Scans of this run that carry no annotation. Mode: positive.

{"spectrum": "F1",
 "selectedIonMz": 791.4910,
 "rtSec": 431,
 "data": [[661.3548, 2], [735.4290, 5], [736.4293, 2], [788.5394, 1], [789.5292, 1], [791.4911, 100]]}

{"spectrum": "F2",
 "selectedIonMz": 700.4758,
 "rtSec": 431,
 "data": [[256.1349, 4], [274.1449, 3], [302.1395, 3], [320.1502, 14], [321.1517, 3], [528.3301, 7], [588.3483, 7], [640.4542, 14], [641.4582, 5], [700.4756, 100]]}

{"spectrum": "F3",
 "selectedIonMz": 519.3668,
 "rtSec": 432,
 "data": [[123.0439, 2], [181.0837, 2], [197.0807, 2], [255.1207, 3], [295.1169, 2], [407.2424, 19], [408.2454, 5], [517.3730, 13], [517.4598, 2], [519.3674, 100]]}

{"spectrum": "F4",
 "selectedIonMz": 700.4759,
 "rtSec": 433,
 "data": [[123.0424, 6], [209.0798, 5], [237.1116, 6], [255.1215, 5], [320.1511, 7], [528.3320, 7], [588.3523, 9], [640.4542, 17], [641.4598, 5], [700.4774, 100]]}

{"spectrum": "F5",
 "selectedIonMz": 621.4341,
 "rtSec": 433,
 "data": [[123.0424, 4], [137.0581, 2], [163.0748, 2], [195.0999, 3], [209.0797, 3], [475.9964, 2], [540.0071, 4], [565.3687, 3], [619.4227, 24], [621.4336, 100]]}

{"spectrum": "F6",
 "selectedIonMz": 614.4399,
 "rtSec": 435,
 "data": [[123.0430, 4], [137.0567, 4], [181.0845, 5], [209.0786, 3], [255.1217, 3], [341.1590, 3], [390.1873, 5], [502.3152, 26], [503.3177, 8], [614.4399, 100]]}

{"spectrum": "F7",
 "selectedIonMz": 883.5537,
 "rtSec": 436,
 "data": [[123.0428, 1], [197.0823, 1], [255.1211, 1], [267.1229, 1], [311.1423, 1], [827.4908, 2], [828.4973, 1], [881.5349, 9], [881.6327, 1], [883.5540, 100]]}

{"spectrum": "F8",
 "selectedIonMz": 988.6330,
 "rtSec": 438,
 "data": [[930.5539, 1], [932.5669, 2], [933.5650, 1], [986.6172, 41], [988.6310, 100]]}

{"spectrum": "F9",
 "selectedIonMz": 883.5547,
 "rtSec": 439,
 "data": [[123.0438, 2], [137.0593, 2], [181.0842, 2], [195.1027, 2], [197.0797, 2], [251.1263, 2], [255.1261, 2], [881.5408, 7], [881.6277, 5], [883.5535, 100]]}

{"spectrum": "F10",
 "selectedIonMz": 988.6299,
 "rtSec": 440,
 "data": [[123.0428, 1], [137.0570, 1], [197.0809, 1], [237.1121, 1], [295.1537, 1], [329.1577, 1], [513.2291, 1], [932.5682, 2], [986.6148, 16], [988.6288, 100]]}

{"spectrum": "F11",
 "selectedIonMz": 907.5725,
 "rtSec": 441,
 "data": [[123.0430, 1], [181.0839, 1], [349.1275, 1], [845.5308, 1], [849.5037, 1], [851.5110, 2], [852.5208, 1], [903.6027, 1], [905.5581, 33], [907.5730, 100]]}

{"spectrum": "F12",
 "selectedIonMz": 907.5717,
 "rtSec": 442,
 "data": [[349.1319, 1], [849.4995, 1], [851.5056, 2], [852.5080, 1], [903.6089, 1], [904.6061, 1], [905.5565, 30], [907.5724, 100]]}

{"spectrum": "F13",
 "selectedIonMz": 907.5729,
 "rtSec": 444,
 "data": [[123.0430, 1], [181.0847, 1], [329.1572, 1], [331.1215, 1], [349.1265, 1], [851.5072, 2], [852.5110, 1], [903.5963, 1], [905.5589, 8], [907.5726, 100]]}

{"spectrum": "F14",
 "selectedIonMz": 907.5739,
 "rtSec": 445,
 "data": [[123.0425, 1], [137.0584, 1], [181.0871, 1], [209.0801, 1], [253.1077, 1], [329.1575, 1], [851.5105, 2], [852.5016, 1], [905.5566, 8], [907.5723, 100]]}

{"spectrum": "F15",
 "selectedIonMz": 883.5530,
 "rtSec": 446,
 "data": [[123.0453, 1], [193.0841, 1], [209.0768, 1], [237.1116, 1], [437.2162, 1], [459.2348, 1], [827.4909, 2], [828.4924, 1], [881.5353, 2], [883.5526, 100]]}

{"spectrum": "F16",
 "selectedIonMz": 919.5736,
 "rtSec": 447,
 "data": [[863.5101, 2], [864.5115, 1], [916.6137, 1], [919.5729, 100]]}

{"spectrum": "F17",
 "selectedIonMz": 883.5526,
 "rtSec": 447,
 "data": [[123.0427, 2], [195.1009, 1], [209.0796, 1], [255.1190, 1], [267.1242, 1], [283.1199, 1], [827.4888, 3], [828.4953, 1], [881.5344, 2], [883.5518, 100]]}

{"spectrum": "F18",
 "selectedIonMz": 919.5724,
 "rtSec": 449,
 "data": [[863.5105, 2], [864.5118, 1], [915.5980, 1], [916.6088, 1], [917.6088, 1], [919.5726, 100]]}

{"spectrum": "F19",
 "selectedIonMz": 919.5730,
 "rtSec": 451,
 "data": [[266.1507, 1], [279.1569, 1], [863.5094, 2], [864.5126, 1], [915.6003, 1], [916.6071, 2], [917.6180, 1], [919.5736, 100]]}

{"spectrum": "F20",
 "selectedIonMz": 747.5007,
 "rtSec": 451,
 "data": [[123.0411, 2], [576.3909, 1], [636.4035, 2], [666.5335, 2], [688.5097, 7], [689.5158, 3], [691.4349, 3], [692.4451, 1], [745.4868, 11], [747.5005, 100]]}

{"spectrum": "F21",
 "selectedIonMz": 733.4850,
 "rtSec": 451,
 "data": [[279.0875, 16], [297.0970, 9], [353.1586, 4], [561.3384, 8], [621.3602, 5], [673.4612, 15], [674.4647, 7], [730.5227, 14], [731.5252, 7], [733.4858, 100]]}

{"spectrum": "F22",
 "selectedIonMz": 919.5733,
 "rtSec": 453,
 "data": [[137.0596, 1], [360.1810, 1], [378.1937, 1], [856.5882, 1], [863.5098, 2], [864.5236, 1], [915.6143, 1], [916.6118, 8], [917.6121, 7], [919.5734, 100]]}

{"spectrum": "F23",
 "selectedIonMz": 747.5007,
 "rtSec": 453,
 "data": [[123.0430, 2], [137.0589, 1], [197.0807, 1], [255.1192, 1], [387.1979, 1], [688.5100, 2], [691.4400, 3], [692.4420, 1], [745.4848, 9], [747.5008, 100]]}

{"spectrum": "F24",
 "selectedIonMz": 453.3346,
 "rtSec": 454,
 "data": [[123.0428, 29], [137.0581, 24], [187.0381, 100], [193.0856, 12], [209.0777, 25], [223.0945, 18], [267.1194, 19], [325.1639, 16], [451.2275, 12], [453.3375, 14]]}

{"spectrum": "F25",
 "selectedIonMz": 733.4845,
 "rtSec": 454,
 "data": [[123.0426, 9], [233.0819, 10], [251.0948, 9], [279.0865, 26], [294.1360, 9], [297.0974, 18], [353.1593, 8], [730.5195, 24], [731.5226, 14], [733.4860, 100]]}

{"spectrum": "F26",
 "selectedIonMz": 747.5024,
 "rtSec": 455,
 "data": [[123.0435, 1], [197.0796, 1], [209.0796, 1], [255.1201, 1], [691.4381, 3], [692.4437, 1], [693.4519, 3], [744.5396, 5], [745.4899, 7], [747.5023, 100]]}

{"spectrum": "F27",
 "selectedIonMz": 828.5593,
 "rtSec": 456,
 "data": [[306.1725, 6], [332.1545, 7], [334.1664, 10], [374.1619, 7], [768.5419, 11], [770.5511, 22], [771.5540, 10], [825.5979, 8], [826.5990, 6], [828.5587, 100]]}

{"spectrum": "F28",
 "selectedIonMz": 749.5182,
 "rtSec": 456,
 "data": [[123.0423, 1], [251.0928, 2], [687.4802, 1], [691.4388, 1], [693.4575, 3], [694.4609, 1], [746.4866, 1], [746.5475, 1], [747.5027, 29], [749.5172, 100]]}

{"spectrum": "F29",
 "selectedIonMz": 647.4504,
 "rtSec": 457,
 "data": [[123.0426, 3], [197.0796, 2], [213.0774, 3], [255.1220, 2], [329.1613, 3], [423.1976, 4], [535.3249, 19], [536.3278, 6], [537.3414, 2], [647.4506, 100]]}

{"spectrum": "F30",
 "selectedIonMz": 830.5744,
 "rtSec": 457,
 "data": [[123.0433, 3], [195.1013, 4], [295.1180, 6], [306.1735, 4], [334.1660, 8], [768.5402, 4], [770.5504, 10], [771.5618, 5], [828.5632, 22], [830.5742, 100]]}

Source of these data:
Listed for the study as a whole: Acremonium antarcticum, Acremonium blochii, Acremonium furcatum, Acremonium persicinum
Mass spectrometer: impact HD
Preparation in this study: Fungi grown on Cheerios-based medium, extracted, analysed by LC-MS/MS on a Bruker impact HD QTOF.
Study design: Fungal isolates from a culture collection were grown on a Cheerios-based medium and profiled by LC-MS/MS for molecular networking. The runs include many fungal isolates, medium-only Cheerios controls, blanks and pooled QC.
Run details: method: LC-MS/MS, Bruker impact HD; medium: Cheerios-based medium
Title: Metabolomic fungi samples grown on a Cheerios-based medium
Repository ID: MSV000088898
